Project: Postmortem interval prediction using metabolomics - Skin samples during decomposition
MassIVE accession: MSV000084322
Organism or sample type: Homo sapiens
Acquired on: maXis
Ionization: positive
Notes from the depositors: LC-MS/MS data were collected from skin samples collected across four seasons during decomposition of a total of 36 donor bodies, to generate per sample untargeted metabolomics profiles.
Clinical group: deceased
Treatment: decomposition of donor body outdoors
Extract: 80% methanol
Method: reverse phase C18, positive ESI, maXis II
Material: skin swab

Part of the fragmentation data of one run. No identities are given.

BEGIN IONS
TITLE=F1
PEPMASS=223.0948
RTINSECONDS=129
110.098 16
206.088 18
223.092 100
END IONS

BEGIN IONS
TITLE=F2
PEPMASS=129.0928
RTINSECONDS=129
83.085 12
88.947 10
111.036 15
111.085 24
122.980 11
129.095 100
END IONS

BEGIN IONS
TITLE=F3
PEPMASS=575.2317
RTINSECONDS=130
233.072 7
261.110 31
265.120 3
267.156 3
319.078 5
337.062 11
337.103 46
338.107 14
339.098 5
340.233 3
354.088 4
365.135 100
366.141 20
367.099 4
367.125 4
367.158 4
400.097 4
430.996 3
END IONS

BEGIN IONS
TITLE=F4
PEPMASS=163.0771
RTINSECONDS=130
105.032 35
106.038 9
155.109 10
163.073 100
END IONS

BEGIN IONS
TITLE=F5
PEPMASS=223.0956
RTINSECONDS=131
134.962 12
168.043 8
173.985 7
181.126 14
183.053 5
185.074 17
185.091 14
191.113 14
200.076 4
200.960 9
203.055 8
207.936 3
219.985 8
223.092 100
END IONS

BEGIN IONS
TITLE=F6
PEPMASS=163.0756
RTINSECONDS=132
105.028 26
105.079 3
122.867 2
127.085 6
163.073 100
END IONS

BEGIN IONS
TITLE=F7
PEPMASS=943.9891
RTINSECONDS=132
336.924 8
421.087 11
475.128 12
485.079 10
491.116 6
501.159 36
508.108 7
521.082 7
535.109 14
545.871 10
585.166 13
585.227 8
599.355 6
785.403 6
927.227 8
932.226 11
939.540 7
943.996 100
END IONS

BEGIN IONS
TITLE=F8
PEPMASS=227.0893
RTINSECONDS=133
105.034 87
109.093 19
125.063 47
135.084 38
137.090 47
149.051 31
149.071 49
163.069 14
166.055 30
169.057 40
181.146 36
190.096 55
196.071 34
202.994 21
205.042 34
209.149 36
211.055 23
211.101 100
END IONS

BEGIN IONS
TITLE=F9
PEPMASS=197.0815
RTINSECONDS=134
93.062 11
95.052 8
105.076 7
107.081 9
110.062 8
125.060 16
139.072 10
151.040 43
160.987 12
161.098 10
163.072 20
179.025 6
179.043 7
179.077 26
181.077 8
182.051 16
195.054 11
197.078 100
END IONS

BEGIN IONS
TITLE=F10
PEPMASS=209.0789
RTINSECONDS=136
105.012 5
105.031 17
107.088 4
133.107 4
137.066 7
149.058 24
161.028 8
178.065 11
179.025 5
181.090 2
181.170 2
188.076 7
191.076 5
194.034 4
194.056 5
209.077 100
END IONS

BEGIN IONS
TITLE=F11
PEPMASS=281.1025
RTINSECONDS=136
82.037 24
109.105 32
112.071 26
127.041 35
133.008 32
146.985 25
184.072 29
184.982 25
185.056 30
207.076 30
219.101 39
233.058 33
234.083 26
237.149 25
262.878 28
263.088 100
277.074 27
281.100 86
END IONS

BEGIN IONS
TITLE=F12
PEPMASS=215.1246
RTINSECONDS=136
139.061 17
181.114 14
199.129 11
215.128 100
END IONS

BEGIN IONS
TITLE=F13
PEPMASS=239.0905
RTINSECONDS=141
95.083 16
99.076 8
99.115 10
105.036 18
113.034 13
113.053 9
117.089 15
123.042 9
123.120 9
163.075 62
164.040 10
176.143 9
178.071 11
194.078 13
201.148 9
221.085 8
221.200 8
239.088 100
END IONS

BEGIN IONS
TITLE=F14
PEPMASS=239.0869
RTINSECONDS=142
95.047 14
95.083 9
105.039 15
109.053 12
109.107 13
134.093 11
163.026 10
163.078 100
164.079 17
166.055 11
194.086 12
205.121 11
209.074 8
214.967 13
220.134 12
221.095 9
221.148 11
223.132 17
END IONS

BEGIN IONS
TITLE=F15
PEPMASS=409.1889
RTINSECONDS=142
165.030 58
175.151 41
193.093 37
215.032 38
229.087 50
233.082 38
274.935 43
278.054 39
306.163 40
311.147 57
339.228 90
355.147 39
391.140 39
391.194 100
392.190 99
407.099 35
407.125 43
407.200 78
END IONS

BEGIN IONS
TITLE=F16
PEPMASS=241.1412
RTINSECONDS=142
99.046 16
105.035 28
107.036 15
112.082 17
113.061 6
125.962 9
137.077 20
163.061 18
163.094 14
164.067 21
165.082 15
190.129 11
191.026 16
197.124 11
201.186 11
207.140 4
223.163 16
241.142 100
END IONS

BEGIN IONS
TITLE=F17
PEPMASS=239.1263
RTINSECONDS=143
105.031 13
106.037 17
109.060 23
113.094 5
117.095 5
161.095 13
163.076 100
180.082 24
181.019 13
195.067 13
196.996 15
205.110 14
215.070 27
221.105 16
237.108 17
END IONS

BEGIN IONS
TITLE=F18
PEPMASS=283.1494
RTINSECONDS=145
105.035 13
109.100 10
125.090 9
149.129 10
163.051 11
163.144 10
167.149 25
185.148 11
222.094 10
225.197 10
259.026 16
261.062 12
265.143 43
265.249 15
266.149 10
266.272 11
281.065 10
283.149 100
END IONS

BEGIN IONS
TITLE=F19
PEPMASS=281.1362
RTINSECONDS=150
95.089 8
99.109 7
109.105 7
164.041 9
171.126 7
196.112 11
199.134 6
204.052 7
206.126 6
207.998 7
210.028 6
214.129 5
262.107 7
265.134 30
265.243 9
271.056 6
279.095 13
281.140 100
END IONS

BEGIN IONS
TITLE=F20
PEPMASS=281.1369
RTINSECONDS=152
101.097 9
101.977 8
107.084 9
109.096 8
137.136 8
141.091 9
150.142 11
189.059 8
204.045 8
219.102 9
240.119 8
247.077 8
262.144 8
263.249 12
265.135 40
265.256 13
279.139 9
281.137 100
END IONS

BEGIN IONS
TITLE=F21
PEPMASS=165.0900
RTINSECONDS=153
97.015 10
97.030 14
125.989 11
165.088 100
END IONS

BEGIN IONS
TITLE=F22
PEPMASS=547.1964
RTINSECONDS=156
159.058 2
233.078 20
234.086 2
337.106 100
338.069 7
338.108 31
339.112 6
365.137 5
END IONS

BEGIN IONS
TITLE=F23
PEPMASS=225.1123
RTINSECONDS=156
99.048 86
101.062 90
119.080 86
123.086 73
151.105 97
159.963 40
161.018 74
164.073 100
178.086 50
179.056 90
189.119 24
200.965 74
207.106 59
207.140 77
208.055 99
209.149 73
END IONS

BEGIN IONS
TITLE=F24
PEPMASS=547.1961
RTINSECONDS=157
233.079 14
337.108 100
338.113 16
339.108 4
365.146 3
485.177 2
END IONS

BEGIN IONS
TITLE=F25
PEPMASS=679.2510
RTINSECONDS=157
336.955 2
337.107 51
338.110 13
365.137 100
366.065 2
366.139 22
END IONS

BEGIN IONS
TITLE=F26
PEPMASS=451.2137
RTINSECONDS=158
183.069 52
205.085 46
205.135 55
208.067 47
209.078 55
221.083 56
233.060 87
241.103 50
265.140 76
268.059 54
276.113 49
277.102 46
279.116 100
291.062 61
355.195 46
436.218 99
449.172 70
449.235 73
END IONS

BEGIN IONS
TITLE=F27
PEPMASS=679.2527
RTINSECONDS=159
337.104 53
338.102 8
339.107 3
365.136 100
366.145 19
367.138 8
END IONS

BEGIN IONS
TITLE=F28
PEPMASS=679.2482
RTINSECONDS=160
243.100 2
337.106 65
338.105 11
339.090 2
365.136 100
366.140 25
367.141 4
END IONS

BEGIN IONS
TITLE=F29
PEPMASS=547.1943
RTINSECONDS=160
233.015 4
233.045 4
233.078 17
234.102 2
235.099 4
239.073 3
247.082 3
249.046 2
261.075 3
322.128 2
337.105 100
338.109 26
339.111 7
360.134 2
365.138 4
371.141 3
481.241 5
498.241 3
END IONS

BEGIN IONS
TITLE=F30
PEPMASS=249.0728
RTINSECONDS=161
95.081 4
176.065 7
185.052 3
191.078 8
201.091 5
207.039 7
213.118 7
213.143 7
215.037 11
215.123 5
231.105 4
234.050 6
235.082 5
245.089 7
249.070 100
END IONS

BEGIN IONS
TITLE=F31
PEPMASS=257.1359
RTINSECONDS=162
105.032 8
125.097 10
152.109 8
177.119 8
180.933 13
181.118 10
190.097 10
194.059 8
199.078 13
217.083 15
221.038 9
223.171 10
233.042 9
234.030 8
239.134 16
247.080 14
251.057 12
257.139 100
END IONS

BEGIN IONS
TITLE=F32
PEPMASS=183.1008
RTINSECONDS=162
97.969 31
99.078 34
123.075 51
139.114 39
159.950 20
159.970 31
160.968 31
164.084 41
165.065 52
165.095 100
165.122 35
166.046 53
166.101 47
167.102 53
END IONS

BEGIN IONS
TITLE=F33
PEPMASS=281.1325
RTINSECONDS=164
105.017 9
114.891 11
163.113 13
189.092 10
232.014 10
243.159 9
245.226 14
247.142 17
249.063 10
253.141 11
262.143 14
263.079 17
263.138 10
265.145 61
265.240 23
278.968 10
279.131 20
281.134 100
END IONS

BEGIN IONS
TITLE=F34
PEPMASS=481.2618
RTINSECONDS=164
157.056 11
167.063 5
197.073 5
205.094 9
207.090 5
235.094 5
237.051 6
237.115 5
249.110 6
265.143 13
266.938 6
271.082 5
296.118 6
323.141 9
338.103 8
374.174 5
438.289 5
481.268 100
END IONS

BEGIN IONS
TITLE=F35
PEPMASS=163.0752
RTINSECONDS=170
105.019 19
105.038 40
131.028 10
163.073 100
END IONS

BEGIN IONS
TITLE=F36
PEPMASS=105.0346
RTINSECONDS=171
104.993 5
105.034 100
105.064 31
END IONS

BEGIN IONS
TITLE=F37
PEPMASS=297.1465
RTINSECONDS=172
85.021 50
95.083 48
105.075 50
113.092 47
133.065 45
136.113 47
165.037 47
179.068 43
180.183 44
199.104 48
237.085 62
241.073 41
243.161 43
257.249 55
279.161 58
279.240 45
280.145 53
295.151 100
END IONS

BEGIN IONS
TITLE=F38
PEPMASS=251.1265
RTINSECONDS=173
113.054 62
117.075 92
117.093 62
121.062 70
160.050 62
171.065 64
186.991 61
189.059 71
192.084 84
207.103 81
215.146 62
217.100 56
222.121 70
227.114 75
228.993 100
231.056 53
235.093 48
249.117 57
END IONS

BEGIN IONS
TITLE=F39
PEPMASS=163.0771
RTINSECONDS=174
89.005 4
89.060 31
89.115 3
97.061 5
101.097 21
102.101 3
105.037 27
107.038 5
107.071 100
108.072 7
117.057 5
123.018 5
135.046 4
163.079 39
END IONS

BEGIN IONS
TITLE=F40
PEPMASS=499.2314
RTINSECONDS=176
181.042 3
185.117 7
267.160 5
337.107 100
338.110 19
339.119 2
END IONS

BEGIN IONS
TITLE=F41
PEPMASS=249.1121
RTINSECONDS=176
107.010 52
111.043 60
117.077 60
149.052 54
150.900 49
154.080 64
157.054 36
169.040 97
169.095 53
191.103 56
194.074 49
197.015 83
202.078 38
215.024 100
221.082 50
221.108 52
225.111 37
233.071 38
END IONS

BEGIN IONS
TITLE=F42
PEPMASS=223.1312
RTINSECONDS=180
105.031 9
137.103 8
149.047 2
149.093 6
159.933 5
165.081 5
167.027 7
169.089 6
187.094 5
207.136 5
223.134 100
END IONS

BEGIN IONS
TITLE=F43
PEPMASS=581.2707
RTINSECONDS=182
132.082 5
151.115 6
153.089 5
183.054 5
235.126 6
235.988 5
252.098 5
265.116 11
265.149 25
266.131 9
267.154 100
268.127 13
268.157 19
337.095 36
338.112 16
339.101 7
414.150 6
548.208 7
END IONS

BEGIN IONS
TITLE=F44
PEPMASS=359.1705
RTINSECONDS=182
87.044 26
107.068 17
157.089 24
163.030 26
163.058 34
163.079 100
164.079 37
181.045 18
185.075 16
185.120 31
189.053 15
192.055 17
218.972 19
223.139 27
247.077 25
302.051 17
343.157 16
359.171 95
END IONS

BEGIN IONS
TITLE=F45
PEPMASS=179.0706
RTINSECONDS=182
107.073 20
133.068 11
151.083 12
161.061 30
163.031 12
163.116 7
163.139 33
164.057 11
179.074 100
END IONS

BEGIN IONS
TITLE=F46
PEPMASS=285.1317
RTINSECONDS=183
99.041 64
99.083 63
121.026 61
130.128 69
139.116 66
164.147 53
183.085 69
185.121 61
189.111 54
199.083 80
199.198 60
209.124 54
266.259 83
267.120 75
267.153 66
268.171 55
283.112 65
283.160 100
END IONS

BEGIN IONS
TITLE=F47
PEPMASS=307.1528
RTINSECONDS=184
107.051 4
147.113 4
149.105 4
165.057 5
167.143 5
191.131 5
201.083 4
223.082 4
231.061 5
249.107 5
249.135 4
266.137 5
289.097 5
289.132 4
290.141 5
291.146 5
305.135 12
307.155 100
END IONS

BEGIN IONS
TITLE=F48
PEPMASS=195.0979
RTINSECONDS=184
99.041 6
107.074 8
108.084 9
131.935 9
133.985 6
137.057 9
150.091 21
165.023 10
168.097 22
168.111 18
178.108 9
195.096 100
END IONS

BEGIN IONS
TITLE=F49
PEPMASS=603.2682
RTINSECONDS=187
227.060 15
227.093 4
233.065 5
245.032 4
245.070 25
246.068 5
261.109 5
263.040 6
263.081 25
263.123 4
291.133 5
337.104 11
365.128 11
395.204 13
415.164 100
416.165 24
417.149 4
433.183 4
END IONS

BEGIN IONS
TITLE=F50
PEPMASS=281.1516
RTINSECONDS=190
107.049 80
121.103 17
123.075 19
133.067 39
141.058 18
147.079 40
158.994 18
167.142 21
174.104 17
181.068 17
185.154 20
187.107 100
188.113 30
195.021 20
205.096 18
247.241 19
263.234 17
265.168 17
END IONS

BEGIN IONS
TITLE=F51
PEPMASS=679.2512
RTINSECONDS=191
337.037 3
337.104 51
338.105 8
365.020 2
365.135 100
365.207 3
366.139 26
367.142 5
367.213 3
END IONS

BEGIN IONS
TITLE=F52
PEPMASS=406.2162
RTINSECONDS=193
135.055 30
149.035 22
151.016 28
155.078 22
163.075 21
173.090 19
233.065 21
253.085 28
272.121 19
275.213 24
283.179 22
287.288 19
289.068 21
327.099 31
365.251 21
389.147 22
403.735 20
406.213 100
END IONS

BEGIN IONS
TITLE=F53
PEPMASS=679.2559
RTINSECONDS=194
312.090 3
335.173 3
336.184 2
337.030 7
337.103 60
338.103 17
363.172 2
364.973 2
365.033 4
365.135 100
366.141 24
367.193 3
END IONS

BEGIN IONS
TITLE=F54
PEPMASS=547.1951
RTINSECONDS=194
233.078 16
233.117 2
307.145 2
335.189 4
337.105 100
338.106 25
339.102 3
365.136 2
END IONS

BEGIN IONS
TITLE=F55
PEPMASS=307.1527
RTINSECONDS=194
139.073 14
149.038 12
163.114 11
173.085 10
188.985 10
191.139 13
205.124 14
231.125 9
233.033 12
247.107 11
249.103 12
289.103 11
289.137 9
303.183 11
305.096 20
305.131 9
305.156 11
307.151 100
END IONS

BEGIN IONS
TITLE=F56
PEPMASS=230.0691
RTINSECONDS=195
105.035 100
106.039 15
149.011 7
149.030 5
149.060 21
150.063 31
160.993 18
163.028 7
165.022 5
179.004 24
181.033 11
197.014 21
207.053 12
212.103 17
213.103 8
215.024 56
225.062 6
230.070 90
END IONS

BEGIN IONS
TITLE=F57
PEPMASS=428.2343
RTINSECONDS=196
133.061 20
133.085 23
162.069 17
177.043 16
183.141 17
185.039 19
207.056 16
211.107 20
215.020 18
233.082 100
251.083 25
273.075 25
308.085 17
325.062 22
333.104 17
353.174 22
375.219 21
426.258 21
END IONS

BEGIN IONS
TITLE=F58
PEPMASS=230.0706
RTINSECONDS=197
105.033 100
106.040 19
119.051 5
145.018 9
149.057 34
150.066 35
151.057 8
160.990 19
163.034 15
179.002 21
196.983 15
197.013 35
207.055 19
212.099 29
213.107 7
215.024 67
216.029 12
230.068 81
END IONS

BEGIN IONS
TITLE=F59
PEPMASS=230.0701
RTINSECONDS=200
105.019 24
105.037 60
106.039 24
108.046 69
126.045 40
126.064 27
134.036 28
148.124 22
150.068 38
160.992 46
179.008 37
181.045 33
197.013 47
211.137 22
212.090 36
213.138 22
215.025 100
230.073 63
END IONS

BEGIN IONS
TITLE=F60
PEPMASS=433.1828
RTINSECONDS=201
99.081 4
147.082 4
181.117 6
223.096 16
223.134 12
224.123 5
233.038 6
233.082 100
234.044 7
234.085 23
260.097 4
265.067 5
265.167 5
275.161 4
301.079 4
344.061 4
377.233 6
431.204 4
END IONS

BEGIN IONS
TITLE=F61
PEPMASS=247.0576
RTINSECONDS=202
95.091 10
111.045 8
124.070 5
124.093 7
149.040 7
149.065 7
160.991 5
189.114 14
190.120 8
207.065 7
211.129 10
213.085 5
228.146 7
229.045 5
229.102 7
247.057 100
END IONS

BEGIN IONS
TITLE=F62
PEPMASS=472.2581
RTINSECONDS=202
89.057 20
133.082 42
161.078 18
177.112 25
233.076 83
234.077 14
243.145 13
261.111 100
262.120 18
263.124 13
265.142 58
283.161 10
297.149 11
301.079 12
327.194 12
397.246 11
469.244 14
472.259 17
END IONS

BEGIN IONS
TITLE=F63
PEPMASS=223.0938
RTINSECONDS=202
93.073 10
95.048 5
97.060 3
105.035 8
105.066 12
137.062 10
141.092 8
147.043 10
147.091 9
149.125 9
162.094 8
163.086 7
179.048 14
188.080 6
205.093 12
205.122 11
205.157 3
223.093 100
END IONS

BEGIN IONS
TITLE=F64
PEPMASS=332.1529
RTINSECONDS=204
105.034 24
149.011 8
149.064 100
150.066 13
155.101 8
159.067 8
161.059 7
165.058 7
221.053 7
227.101 7
230.064 10
233.096 9
267.090 7
277.162 6
281.124 7
287.131 10
295.200 9
315.112 7
END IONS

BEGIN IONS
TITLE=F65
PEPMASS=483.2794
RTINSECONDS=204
89.060 82
133.083 100
134.088 15
166.068 12
176.103 12
177.106 58
185.073 11
188.106 22
232.127 12
275.138 12
303.042 11
321.210 12
365.026 12
383.149 22
443.186 13
465.206 10
481.212 14
481.276 10
END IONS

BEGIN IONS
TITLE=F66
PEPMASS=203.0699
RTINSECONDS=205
105.025 60
109.099 18
160.981 63
160.999 100
163.029 90
178.952 95
178.991 68
179.016 66
181.032 56
185.121 68
197.026 90
199.064 90
END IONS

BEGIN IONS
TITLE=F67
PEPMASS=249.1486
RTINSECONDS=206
118.095 100
129.011 94
215.007 44
220.179 41
228.057 56
231.088 55
232.062 46
246.073 54
END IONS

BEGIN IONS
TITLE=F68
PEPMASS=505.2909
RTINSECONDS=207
103.041 18
133.087 100
166.092 29
177.112 40
180.015 14
210.132 14
234.089 17
275.147 16
277.069 14
278.107 20
279.130 22
293.130 13
293.170 18
295.159 15
322.162 16
382.452 17
421.822 14
456.163 16
END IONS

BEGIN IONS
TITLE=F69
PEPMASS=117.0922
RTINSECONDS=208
75.044 7
81.065 14
87.049 16
89.044 11
89.063 46
117.091 100
END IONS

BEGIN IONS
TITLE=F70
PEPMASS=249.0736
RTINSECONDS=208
95.050 11
105.028 13
129.053 71
179.098 7
181.051 8
189.088 12
189.116 10
191.102 4
209.118 11
231.072 8
233.103 7
249.073 100
END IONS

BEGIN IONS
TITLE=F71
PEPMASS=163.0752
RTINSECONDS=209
105.035 46
106.036 10
146.096 8
163.078 100
END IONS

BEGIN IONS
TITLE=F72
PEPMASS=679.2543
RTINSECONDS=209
177.136 2
183.115 3
337.009 2
337.106 52
338.111 14
365.010 4
365.135 100
366.138 27
367.146 3
367.212 2
END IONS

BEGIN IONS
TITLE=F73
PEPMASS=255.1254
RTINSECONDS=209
91.052 26
102.093 19
105.036 85
121.033 64
123.113 18
127.102 22
141.092 29
149.054 49
176.120 25
179.070 100
180.073 18
181.096 19
209.119 30
227.065 17
237.089 22
237.154 18
237.203 20
238.115 18
END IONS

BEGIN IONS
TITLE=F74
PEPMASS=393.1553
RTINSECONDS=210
129.056 25
149.021 31
166.969 34
169.060 46
180.081 22
185.120 59
211.133 37
219.074 27
225.111 30
233.068 50
245.138 23
249.076 41
277.063 100
278.071 29
313.133 24
359.200 44
391.163 25
391.215 33
END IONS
